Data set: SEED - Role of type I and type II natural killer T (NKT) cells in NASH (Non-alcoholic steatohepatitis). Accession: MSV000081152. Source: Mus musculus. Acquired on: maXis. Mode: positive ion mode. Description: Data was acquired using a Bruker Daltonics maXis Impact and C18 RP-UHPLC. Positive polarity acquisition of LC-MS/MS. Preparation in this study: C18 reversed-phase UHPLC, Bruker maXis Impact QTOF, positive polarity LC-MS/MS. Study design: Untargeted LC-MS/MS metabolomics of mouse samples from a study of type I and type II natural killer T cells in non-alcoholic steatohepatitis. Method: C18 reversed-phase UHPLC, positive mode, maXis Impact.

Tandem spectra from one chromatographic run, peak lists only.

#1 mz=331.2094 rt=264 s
{"mz_values": [107.0494,119.0851,130.0672,131.0490,159.0938,202.0872,225.0890,249.0944,267.1046,294.2414,312.2585,313.2568,329.1927,331.2095],
 "intensity_values": [3,4,6,6,4,5,4,4,7,10,9,3,8,100]}

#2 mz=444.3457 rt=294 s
{"mz_values": [95.0584,119.0840,133.1003,136.0616,149.1340,161.1334,173.1327,175.1460,185.1298,205.1618,426.3375,427.3330,442.3022,444.3465],
 "intensity_values": [5,6,5,5,5,5,9,5,5,6,8,5,5,100]}

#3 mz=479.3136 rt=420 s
{"mz_values": [479.2377,479.3156],
 "intensity_values": [4,100]}

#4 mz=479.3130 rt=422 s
{"mz_values": [133.1009,479.3137],
 "intensity_values": [4,100]}

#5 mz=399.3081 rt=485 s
{"mz_values": [337.2044,399.3068],
 "intensity_values": [17,100]}

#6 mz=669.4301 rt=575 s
{"mz_values": [646.9416,669.4340],
 "intensity_values": [4,100]}

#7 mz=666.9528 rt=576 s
{"mz_values": [87.0443,117.0944,203.1293,311.2939,646.4280,646.9241],
 "intensity_values": [100,35,34,29,40,61]}

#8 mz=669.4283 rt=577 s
{"mz_values": [87.0452,158.9649,284.8145,646.4328,646.9437,669.4326],
 "intensity_values": [20,4,5,5,5,100]}

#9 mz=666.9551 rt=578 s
{"mz_values": [87.0443,261.1702,646.4285,663.4563],
 "intensity_values": [100,47,52,44]}

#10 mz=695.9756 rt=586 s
{"mz_values": [87.0459,417.2451,582.7161,675.9573],
 "intensity_values": [100,35,27,46]}

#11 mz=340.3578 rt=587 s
{"mz_values": [88.0759,340.3575],
 "intensity_values": [15,100]}

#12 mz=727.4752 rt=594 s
{"mz_values": [87.0450,145.0857,200.1245,203.1269,261.1677,704.4838,704.9744,705.4702,725.1428,725.4863,725.8182,727.4748],
 "intensity_values": [19,6,4,3,6,5,3,5,5,12,5,100]}

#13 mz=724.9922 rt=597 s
{"mz_values": [87.0444,157.1219,233.1739,417.2479,475.2843,704.4766,704.9649],
 "intensity_values": [100,15,23,18,27,39,15]}

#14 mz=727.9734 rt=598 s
{"mz_values": [87.0442,203.1288,704.4800,724.8050,725.1434,725.4868,725.8336,727.9736],
 "intensity_values": [14,8,5,11,7,16,5,100]}

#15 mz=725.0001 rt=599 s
{"mz_values": [87.0455,117.0916,203.1259],
 "intensity_values": [100,47,33]}

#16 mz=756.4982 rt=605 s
{"mz_values": [87.0459,203.1273,399.2334,533.3320,733.9962,754.5117,756.4980],
 "intensity_values": [18,6,2,2,2,2,100]}

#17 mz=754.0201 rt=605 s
{"mz_values": [87.0450,117.0918,145.0856,200.1224,203.1272,284.8162,341.2087,733.4849],
 "intensity_values": [100,12,17,19,27,16,12,19]}

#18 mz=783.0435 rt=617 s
{"mz_values": [87.0443,88.0475,140.0784,145.0874,200.1233,221.0796,417.2429,763.0230,781.1940],
 "intensity_values": [100,13,12,13,17,12,11,21,40]}

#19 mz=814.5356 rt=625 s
{"mz_values": [87.0454,175.1311,200.1182,203.1248,229.1438,399.2301,417.2519,475.2864,812.0725,814.5370],
 "intensity_values": [20,3,4,7,3,2,3,3,4,100]}

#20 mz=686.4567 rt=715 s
{"mz_values": [87.0449,175.0311,175.9550,226.9496,686.4578],
 "intensity_values": [8,5,8,21,100]}
